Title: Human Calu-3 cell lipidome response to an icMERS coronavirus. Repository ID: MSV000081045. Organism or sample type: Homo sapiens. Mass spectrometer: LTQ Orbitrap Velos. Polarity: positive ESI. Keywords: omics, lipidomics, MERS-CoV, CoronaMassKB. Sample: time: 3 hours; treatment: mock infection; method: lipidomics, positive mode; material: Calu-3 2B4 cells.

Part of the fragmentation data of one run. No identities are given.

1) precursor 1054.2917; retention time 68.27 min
mz_values = [147.0655, 149.0447, 150.0434, 167.0554, 207.0321, 221.0841, 222.0846, 225.0425, 226.0434, 239.0948, 240.0953, 266.9986, 267.9983, 281.0508, 282.0512, 285.0093, 286.0099, 295.1031, 299.0610, 300.0620, 326.9655, 327.9652, 341.0173, 342.0180, 344.9760, 345.9761, 355.0693, 356.0699, 359.0281, 360.0286, 400.9838, 401.9839, 415.0364, 416.0374, 429.0895, 430.0894]
intensity_values = [318, 696, 54, 64, 258, 999, 231, 482, 99, 262, 57, 226, 64, 964, 333, 326, 115, 52, 559, 200, 131, 67, 682, 290, 139, 59, 947, 485, 419, 169, 199, 108, 280, 201, 93, 62]

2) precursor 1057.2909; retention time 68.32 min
mz_values = [147.0655, 149.0446, 150.0433, 207.0320, 221.0840, 222.0846, 223.0805, 225.0424, 226.0426, 227.0380, 239.0944, 266.9985, 281.0506, 282.0510, 283.0476, 285.0087, 286.0092, 299.0609, 300.0613, 301.0587, 341.0170, 342.0174, 343.0150, 355.0690, 356.0700, 357.0668, 358.0679, 359.0277, 360.0281, 361.0251, 400.9824, 401.9853, 402.9823, 415.0349, 416.0367, 417.0335]
intensity_values = [287, 755, 117, 195, 999, 312, 203, 438, 140, 96, 284, 187, 778, 402, 230, 233, 99, 456, 231, 173, 478, 330, 278, 767, 566, 464, 177, 333, 198, 139, 102, 99, 120, 202, 190, 152]

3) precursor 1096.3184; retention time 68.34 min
mz_values = [389.9674, 424.1580, 464.2575, 490.4637, 491.4714, 515.5609, 574.9382, 647.7632, 648.7805, 714.3636, 730.6599, 819.7261, 825.6225, 841.4725, 854.7031, 879.8398, 911.6419, 913.9700, 964.1232, 967.0676, 996.5874, 1007.2542, 1011.7879, 1012.6713, 1021.9487, 1035.1271, 1036.0400, 1037.0508, 1038.0414, 1042.1309, 1061.3369, 1066.8761, 1079.1556, 1080.0442, 1080.9159, 1088.4767]
intensity_values = [239, 192, 183, 156, 159, 151, 183, 194, 154, 173, 157, 190, 168, 141, 183, 179, 153, 149, 183, 279, 167, 141, 152, 263, 265, 390, 143, 575, 454, 203, 397, 159, 999, 672, 418, 257]

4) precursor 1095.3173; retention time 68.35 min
mz_values = [392.3841, 468.4144, 484.5411, 486.4531, 487.4512, 490.3928, 491.4580, 518.4545, 519.5425, 546.4601, 568.9227, 730.7330, 772.6387, 773.7791, 784.7676, 796.0744, 837.7543, 863.8952, 901.8500, 910.4658, 1007.3058, 1008.2720, 1033.2947, 1034.4298, 1035.6150, 1036.7458, 1037.7317, 1039.2396, 1050.1880, 1051.3850, 1052.3208, 1059.3478, 1060.2185, 1076.4624, 1077.1592, 1078.2032]
intensity_values = [152, 88, 144, 173, 163, 998, 185, 506, 107, 180, 93, 128, 410, 157, 192, 87, 131, 90, 94, 114, 257, 184, 102, 179, 413, 259, 282, 112, 114, 143, 96, 134, 139, 115, 999, 846]

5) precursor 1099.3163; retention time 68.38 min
mz_values = [390.1309, 426.1201, 464.5233, 487.3433, 490.4410, 512.4641, 513.5511, 515.5815, 522.5351, 635.5622, 649.7045, 757.8203, 826.7731, 868.9981, 879.8287, 896.8644, 904.9635, 929.8397, 969.0483, 969.9650, 981.8423, 1014.6977, 1021.5997, 1026.0228, 1038.0244, 1039.1100, 1040.0656, 1040.9161, 1041.8997, 1055.0880, 1057.2975, 1063.0680, 1063.9468, 1070.0033, 1081.0403, 1081.9832]
intensity_values = [144, 90, 108, 58, 60, 78, 86, 58, 59, 149, 59, 62, 70, 61, 60, 62, 65, 68, 61, 67, 75, 228, 79, 82, 65, 362, 381, 155, 181, 78, 74, 184, 107, 103, 999, 777]

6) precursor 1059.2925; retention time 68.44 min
mz_values = [147.0642, 149.0446, 151.0417, 207.0314, 221.0842, 222.0853, 223.0810, 225.0426, 226.0435, 239.0943, 281.0515, 282.0504, 283.0472, 284.0456, 285.0090, 287.0063, 288.0045, 299.0610, 300.0609, 301.0590, 302.0576, 341.0183, 342.0182, 343.0151, 344.0145, 345.0136, 355.0696, 356.0688, 357.0672, 358.0682, 359.0319, 361.0273, 362.0228, 402.9829, 416.0357, 417.0379]
intensity_values = [253, 724, 249, 179, 999, 451, 440, 424, 199, 240, 741, 401, 527, 173, 146, 301, 147, 392, 215, 380, 212, 322, 312, 400, 254, 128, 587, 500, 968, 404, 266, 325, 150, 149, 159, 253]

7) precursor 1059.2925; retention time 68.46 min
mz_values = [251.0489, 267.0284, 268.0729, 268.9919, 281.0493, 282.0155, 283.0548, 284.0825, 285.0372, 286.0313, 298.9861, 341.1138, 342.0436, 343.0567, 355.0667, 356.0612, 357.0469, 358.0460, 359.1388, 360.1482, 429.1053, 430.1119, 431.1744, 432.1441, 433.2064, 498.4069, 503.1420, 504.2223, 505.1761, 506.2139, 507.2438, 999.9583, 1001.2020, 1023.6064, 1041.1725, 1042.0961]
intensity_values = [64, 160, 120, 154, 388, 274, 319, 203, 145, 63, 85, 100, 114, 145, 588, 540, 999, 519, 246, 75, 206, 271, 462, 265, 229, 66, 95, 152, 319, 223, 135, 130, 82, 78, 379, 359]

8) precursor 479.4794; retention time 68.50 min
mz_values = [163.1301, 167.1697, 223.2145, 237.2495, 387.4568, 389.4553, 405.4485, 407.4474, 419.4502, 420.4166, 421.2374, 425.4523, 443.4273, 461.4399, 462.4014]
intensity_values = [20, 21, 21, 21, 47, 41, 187, 57, 24, 22, 30, 999, 32, 200, 59]

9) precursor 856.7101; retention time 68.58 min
mz_values = [183.9529, 592.5150, 771.8297, 796.7800, 797.6441, 837.8767, 838.8950]
intensity_values = [999, 23, 31, 26, 25, 24, 59]

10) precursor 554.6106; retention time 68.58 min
mz_values = [296.3314, 297.3344, 298.3380, 300.3260, 301.3294, 535.6012, 536.6038, 554.6136]
intensity_values = [322, 429, 52, 41, 50, 251, 59, 999]

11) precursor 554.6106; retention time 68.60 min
mz_values = [535.7493, 536.8224]
intensity_values = [999, 56]

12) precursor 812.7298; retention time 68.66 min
mz_values = [95.0850, 109.1007, 110.0205, 120.9658, 123.1162, 146.9817, 179.0345, 184.0730, 185.0767, 207.9979, 265.2552, 339.2898, 605.5490, 627.5312, 629.5400]
intensity_values = [47, 33, 37, 128, 26, 89, 26, 999, 40, 776, 24, 76, 239, 104, 31]

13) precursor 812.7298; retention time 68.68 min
mz_values = [183.9986, 207.9225, 474.4565, 537.5652, 538.4044, 539.5292, 553.5715, 605.6334, 627.6189, 714.6176, 715.5975, 725.4833, 752.6840, 753.6265, 754.8049, 793.9244, 795.0448, 795.7851]
intensity_values = [43, 77, 60, 999, 21, 101, 52, 53, 198, 35, 26, 74, 41, 134, 91, 74, 224, 255]

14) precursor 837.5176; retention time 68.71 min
mz_values = [340.0298, 445.5233, 463.4926, 778.8064, 819.2304, 819.9929, 820.6738]
intensity_values = [146, 545, 999, 46, 25, 33, 76]

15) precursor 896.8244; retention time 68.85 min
mz_values = [95.0852, 97.1013, 107.0848, 109.1009, 120.9654, 123.1166, 135.1160, 146.9816, 149.1328, 184.0729, 185.0769, 207.9978, 479.4810, 548.4731, 549.4798, 596.4723, 624.5099, 625.5051, 628.5443, 689.6443, 691.6496, 711.6228, 713.6280, 837.6213]
intensity_values = [38, 20, 28, 42, 39, 27, 23, 148, 23, 999, 30, 218, 42, 50, 44, 22, 21, 51, 21, 67, 43, 29, 71, 27]

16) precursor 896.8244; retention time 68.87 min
mz_values = [427.3663, 451.5387, 455.3838, 479.5214, 493.5562, 507.6144, 547.4752, 548.5222, 549.5333, 569.4481, 577.5807, 595.5944, 597.6358, 599.6521, 615.6337, 623.7992, 624.7015, 625.6282, 641.5893, 651.6790, 689.7422, 711.6464, 713.8032, 735.7742, 749.7136, 777.8168, 791.8679, 809.7925, 811.6982, 836.6651, 837.7083, 838.7900, 861.9025, 877.7913, 879.0701, 879.8885]
intensity_values = [77, 88, 130, 195, 71, 81, 99, 186, 173, 110, 80, 57, 66, 238, 144, 105, 108, 240, 225, 58, 69, 99, 84, 69, 68, 72, 57, 87, 137, 196, 519, 181, 162, 69, 456, 999]

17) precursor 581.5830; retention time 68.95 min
mz_values = [296.3286, 300.3117, 324.3632, 507.5715, 509.5910, 521.3646, 523.4771, 525.2302, 562.8039, 563.6505, 564.6432]
intensity_values = [20, 20, 23, 23, 178, 35, 22, 24, 127, 999, 80]

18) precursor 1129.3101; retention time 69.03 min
mz_values = [147.0653, 149.0446, 207.0319, 221.0840, 222.0841, 223.0803, 225.0425, 226.0419, 239.0944, 266.9981, 281.0506, 282.0518, 283.0469, 285.0095, 286.0079, 295.1029, 299.0608, 300.0605, 301.0584, 326.9647, 341.0171, 342.0182, 343.0165, 344.9735, 355.0693, 356.0697, 357.0672, 359.0276, 360.0292, 361.0246, 400.9845, 415.0353, 417.0314, 429.0859, 430.0852, 431.0864]
intensity_values = [281, 701, 270, 999, 217, 161, 582, 73, 261, 226, 764, 219, 157, 305, 86, 94, 471, 108, 131, 92, 781, 320, 220, 93, 902, 383, 304, 452, 174, 163, 147, 261, 119, 183, 76, 90]

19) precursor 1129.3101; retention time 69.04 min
mz_values = [147.0654, 149.0446, 150.0438, 167.0551, 207.0320, 209.0122, 221.0840, 222.0851, 225.0426, 226.0422, 239.0945, 266.9985, 267.9987, 281.0506, 282.0512, 285.0094, 286.0096, 299.0612, 300.0616, 326.9657, 341.0171, 342.0172, 344.9759, 345.9764, 355.0692, 356.0699, 359.0279, 360.0288, 400.9840, 401.9845, 415.0366, 416.0372, 429.0878, 430.0891, 476.0040, 546.3680]
intensity_values = [221, 627, 53, 43, 251, 51, 999, 185, 562, 102, 253, 196, 57, 791, 250, 339, 79, 433, 124, 90, 766, 284, 97, 43, 844, 395, 416, 176, 187, 108, 231, 115, 143, 70, 44, 64]

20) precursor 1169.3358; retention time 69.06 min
mz_values = [270.2390, 503.7053, 529.5983, 532.4785, 560.4490, 561.4857, 562.4168, 584.5017, 587.5360, 618.4452, 625.0037, 637.9190, 793.7565, 799.0273, 821.7253, 895.7653, 914.9073, 926.7471, 929.0427, 962.7588, 967.7703, 1035.3927, 1038.1436, 1068.1249, 1079.9449, 1110.0469, 1111.0651, 1112.4088, 1113.0709, 1113.9617, 1115.8955, 1134.0084, 1140.1415, 1143.7679, 1152.1023, 1153.0924]
intensity_values = [113, 79, 90, 248, 440, 466, 237, 127, 89, 79, 86, 82, 75, 81, 92, 74, 105, 75, 85, 72, 121, 92, 97, 129, 97, 333, 177, 299, 84, 141, 130, 224, 114, 83, 999, 485]

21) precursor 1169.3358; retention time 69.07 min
mz_values = [390.2737, 504.5283, 532.3699, 533.4469, 556.6356, 557.5788, 558.5774, 559.4856, 560.5176, 561.4611, 585.9547, 586.7667, 607.2617, 731.5903, 828.8267, 890.0155, 914.2781, 926.1029, 926.9211, 928.8550, 951.7963, 981.0280, 994.9706, 1009.0146, 1065.0790, 1095.8629, 1107.2139, 1109.1306, 1110.0922, 1111.4486, 1127.3241, 1133.0806, 1134.1287, 1151.1793, 1152.0873, 1153.2430]
intensity_values = [40, 57, 48, 57, 40, 84, 90, 47, 999, 431, 66, 59, 70, 41, 42, 41, 46, 47, 43, 48, 43, 49, 41, 48, 51, 51, 47, 329, 101, 41, 71, 103, 41, 499, 298, 67]

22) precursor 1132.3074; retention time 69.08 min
mz_values = [147.0653, 149.0446, 151.0422, 207.0323, 209.0285, 221.0841, 222.0838, 223.0801, 225.0425, 226.0426, 239.0946, 266.9984, 281.0508, 282.0503, 283.0492, 285.0094, 287.0063, 299.0607, 300.0613, 301.0574, 341.0175, 342.0186, 343.0159, 355.0693, 356.0696, 357.0661, 358.0661, 359.0273, 360.0300, 361.0266, 402.9825, 415.0393, 417.0338, 430.0879, 552.6079, 580.6412]
intensity_values = [295, 815, 124, 259, 112, 999, 285, 271, 566, 151, 341, 179, 678, 276, 345, 268, 153, 302, 152, 212, 537, 287, 464, 730, 471, 511, 144, 328, 240, 248, 116, 180, 125, 110, 148, 154]

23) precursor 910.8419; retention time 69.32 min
mz_values = [95.0849, 97.1005, 105.0700, 109.1006, 119.0850, 121.1019, 124.9997, 135.1161, 146.9817, 149.1326, 184.0729, 185.0765, 186.0779, 281.1724, 283.0200, 284.2617, 555.5828, 669.6552, 685.7791, 850.8860, 892.9052]
intensity_values = [45, 31, 25, 41, 21, 33, 79, 34, 24, 23, 999, 152, 42, 23, 34, 24, 21, 24, 24, 48, 28]

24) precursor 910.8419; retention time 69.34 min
mz_values = [441.4233, 455.4126, 469.4512, 479.4904, 493.4031, 497.4868, 579.7375, 580.6214, 581.5654, 593.4563, 610.6661, 611.5150, 625.6327, 634.7282, 635.6677, 637.6744, 638.7424, 639.6829, 650.6466, 655.6561, 721.6493, 735.7365, 777.8066, 791.8553, 825.8803, 831.6716, 847.6104, 850.7870, 851.8186, 852.9830, 854.0157, 863.6312, 875.9008, 892.1383, 893.0490, 893.8643]
intensity_values = [207, 109, 99, 251, 122, 94, 83, 177, 225, 86, 94, 107, 88, 558, 716, 90, 81, 84, 107, 80, 101, 124, 90, 116, 122, 121, 124, 186, 225, 506, 111, 289, 132, 153, 702, 999]

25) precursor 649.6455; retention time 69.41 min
mz_values = [126.9939, 141.0833, 151.0712, 155.1189, 169.0860, 183.0390, 197.0543, 211.1785, 225.1527, 239.1771, 253.2195, 257.1775, 267.2188, 281.3116, 295.1966, 297.2257, 309.3370, 323.3519, 333.2958, 336.7289, 339.3708, 351.3137, 365.3896, 369.3907, 375.3819, 379.3813, 393.3715, 421.3889, 425.4356, 435.4991, 453.5380, 463.4796, 593.3705, 613.7218, 631.5790, 632.5964]
intensity_values = [140, 214, 47, 298, 323, 367, 343, 381, 323, 518, 399, 125, 259, 195, 111, 603, 44, 50, 54, 76, 68, 104, 43, 47, 999, 216, 976, 43, 61, 235, 72, 128, 112, 55, 293, 59]

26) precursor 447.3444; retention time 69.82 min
mz_values = [85.0501, 99.0573, 141.0501, 148.9919, 287.1330, 289.1609, 307.1982, 429.4364]
intensity_values = [285, 249, 933, 99, 37, 999, 426, 63]

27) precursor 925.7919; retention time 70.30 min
mz_values = [293.2058, 294.2444, 311.2483, 312.2855, 313.2531, 314.3817, 575.7014, 576.6555, 577.6539, 578.6514, 579.6410, 580.6188, 601.6172, 602.6437, 603.6211, 604.6395, 623.6133, 624.6283, 625.6082, 626.6143, 628.6628, 650.6501, 651.6317, 652.6503, 653.6321, 654.6694, 890.8998, 907.8464, 908.8886]
intensity_values = [28, 23, 53, 48, 45, 21, 78, 103, 207, 656, 999, 518, 34, 35, 27, 45, 25, 65, 226, 238, 37, 54, 123, 111, 51, 86, 60, 230, 957]

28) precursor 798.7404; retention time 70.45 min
mz_values = [95.0852, 109.1009, 123.1165, 137.1324, 184.0731, 211.2056, 212.2088, 239.2367, 240.2402, 496.4441, 497.4469, 523.4710, 524.4749, 525.4778, 526.4824, 551.5023, 552.5058, 553.5087, 581.5405]
intensity_values = [51, 44, 33, 21, 59, 43, 30, 62, 59, 55, 48, 273, 931, 999, 31, 132, 491, 630, 22]

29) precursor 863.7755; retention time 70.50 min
mz_values = [313.3034, 505.5604, 507.5847, 525.3915, 533.6087, 537.6583, 550.6945, 551.5234, 552.6726, 553.6721, 561.5707, 562.7203, 563.5560, 564.6498, 565.6933, 566.6483, 569.5621, 576.7468, 577.5593, 578.6904, 580.5834, 581.6460, 588.7308, 589.5811, 590.5367, 591.7327, 592.6446, 604.6321, 605.7589, 606.6148, 607.5385, 621.6346, 805.0699, 807.7474, 845.6960, 846.8094]
intensity_values = [653, 152, 191, 143, 680, 120, 161, 923, 174, 133, 120, 175, 298, 381, 328, 146, 379, 253, 332, 257, 153, 129, 234, 470, 510, 118, 173, 205, 206, 125, 315, 118, 135, 137, 976, 999]

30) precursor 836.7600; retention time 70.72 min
mz_values = [535.6603, 537.6128, 538.3083, 549.6212, 551.6195, 563.6199, 565.6181, 577.6108, 591.6263, 819.8541]
intensity_values = [28, 999, 25, 422, 38, 786, 233, 635, 285, 126]

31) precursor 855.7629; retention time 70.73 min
mz_values = [509.7238, 510.6871, 550.6176, 551.6875, 570.6263, 571.6077, 572.6082, 573.6102, 574.6176, 575.6214, 576.7386, 577.6979, 578.7616, 579.6350, 597.6216, 598.6175, 599.6170, 600.6208, 601.6281, 625.7054, 626.6620, 627.7511, 796.8201, 837.9297, 838.8806]
intensity_values = [42, 85, 61, 52, 79, 340, 714, 637, 215, 164, 101, 86, 67, 47, 298, 999, 985, 548, 441, 51, 159, 141, 107, 115, 84]

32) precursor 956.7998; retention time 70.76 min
mz_values = [576.6642, 599.6594, 600.6492, 609.6711, 611.6673, 613.6757, 625.6414, 626.6570, 627.7184, 645.6825, 647.6724, 648.6339, 649.6940, 651.6727, 652.6930, 671.6275, 672.6805, 673.6559, 674.6335, 675.6823, 676.6459, 697.6720, 699.6558, 700.6796, 701.6296, 896.9473, 922.0389, 938.0327, 939.1664, 939.9373]
intensity_values = [28, 56, 28, 308, 999, 48, 205, 113, 28, 23, 38, 24, 21, 61, 22, 67, 43, 443, 232, 82, 29, 91, 402, 57, 26, 25, 29, 44, 117, 635]

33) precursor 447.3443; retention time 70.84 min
mz_values = [83.0387, 85.0738, 141.0553, 148.9763, 287.2233, 289.1087, 307.1872, 429.4337]
intensity_values = [22, 238, 783, 88, 21, 999, 375, 50]

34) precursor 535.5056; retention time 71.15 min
mz_values = [121.0466, 123.0894, 127.1260, 135.0758, 137.1324, 141.0930, 149.0754, 155.1278, 163.1424, 169.2129, 183.2115, 191.1651, 205.1445, 211.2205, 219.2135, 223.2545, 225.2046, 237.2002, 263.2864, 269.2954, 279.2691, 281.2887, 289.3522, 295.2732, 299.2924, 307.3533, 313.3353, 349.3349, 445.5348, 461.5354, 475.3700, 477.3991, 499.5170, 517.4474, 518.3913, 519.2665]
intensity_values = [134, 186, 131, 242, 146, 137, 193, 230, 125, 121, 106, 126, 160, 105, 248, 123, 269, 338, 238, 117, 191, 609, 297, 288, 191, 646, 119, 102, 124, 355, 146, 216, 114, 999, 257, 101]

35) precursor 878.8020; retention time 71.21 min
mz_values = [550.6289, 577.6750, 578.6698, 579.6058, 603.6503, 604.6539, 605.6221, 861.8670]
intensity_values = [21, 296, 999, 926, 103, 384, 454, 256]

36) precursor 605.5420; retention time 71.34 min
mz_values = [135.0703, 136.0829, 137.0818, 149.0928, 150.1455, 151.0981, 153.1237, 163.1202, 164.1075, 165.1605, 166.1544, 177.1352, 191.1499, 247.2532, 248.2620, 249.2693, 265.2856, 266.2586, 267.2694, 293.3283, 303.2747, 304.3152, 321.3337, 322.3257, 323.3520, 324.3159, 339.3493, 340.3614, 341.3364, 349.4211, 512.6766, 529.6335, 530.6005, 531.5825, 548.6241, 586.6076]
intensity_values = [107, 35, 38, 91, 32, 66, 22, 56, 21, 59, 22, 35, 22, 229, 185, 33, 999, 770, 132, 59, 22, 25, 191, 185, 40, 27, 137, 163, 55, 22, 35, 24, 223, 82, 50, 21]

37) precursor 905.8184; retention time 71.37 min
mz_values = [577.6265, 578.6391, 601.6848, 603.6750, 604.7037, 605.6780, 606.6368, 607.6517, 621.6962, 631.6731, 632.6855, 649.6372, 871.0165, 887.9785, 888.9197]
intensity_values = [22, 25, 32, 141, 553, 999, 715, 24, 31, 28, 24, 37, 24, 44, 308]

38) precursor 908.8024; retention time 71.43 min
mz_values = [311.3421, 563.6645, 597.6377, 599.6790, 603.7122, 604.7003, 609.6321, 623.6681, 624.7657, 625.6803, 626.6609, 627.6758, 635.6392, 649.6830, 651.6451, 891.8904]
intensity_values = [39, 999, 24, 26, 47, 22, 125, 51, 25, 608, 280, 58, 46, 39, 188, 441]

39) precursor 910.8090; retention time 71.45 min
mz_values = [287.2311, 313.2659, 563.6335, 564.5967, 565.5754, 579.6215, 580.5922, 598.5368, 599.5998, 600.5486, 601.5618, 604.6116, 605.5964, 606.6910, 610.6658, 611.5893, 623.5758, 624.5472, 625.5792, 626.5773, 627.5725, 628.5859, 629.6964, 652.6011, 653.5843, 654.5910, 655.6351, 892.0306, 892.8205, 893.7888, 910.7994]
intensity_values = [25, 27, 55, 146, 114, 43, 44, 26, 33, 29, 35, 33, 37, 35, 19, 23, 17, 39, 210, 515, 573, 164, 46, 55, 111, 56, 18, 38, 111, 148, 999]

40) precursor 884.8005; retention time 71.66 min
mz_values = [93.0690, 95.0849, 97.1007, 107.0848, 109.1007, 175.1473, 184.0729, 185.0769, 239.2324, 271.2439, 289.2518, 313.2739, 317.2824, 341.3044, 345.2776, 527.4803, 531.2637, 538.5240, 555.5126, 579.5281, 601.5186, 611.5468, 626.5212, 629.5532, 751.8336, 783.4700, 884.8076]
intensity_values = [23, 73, 40, 27, 36, 23, 999, 85, 22, 21, 195, 35, 33, 31, 35, 50, 22, 41, 32, 63, 55, 20, 41, 49, 21, 22, 423]
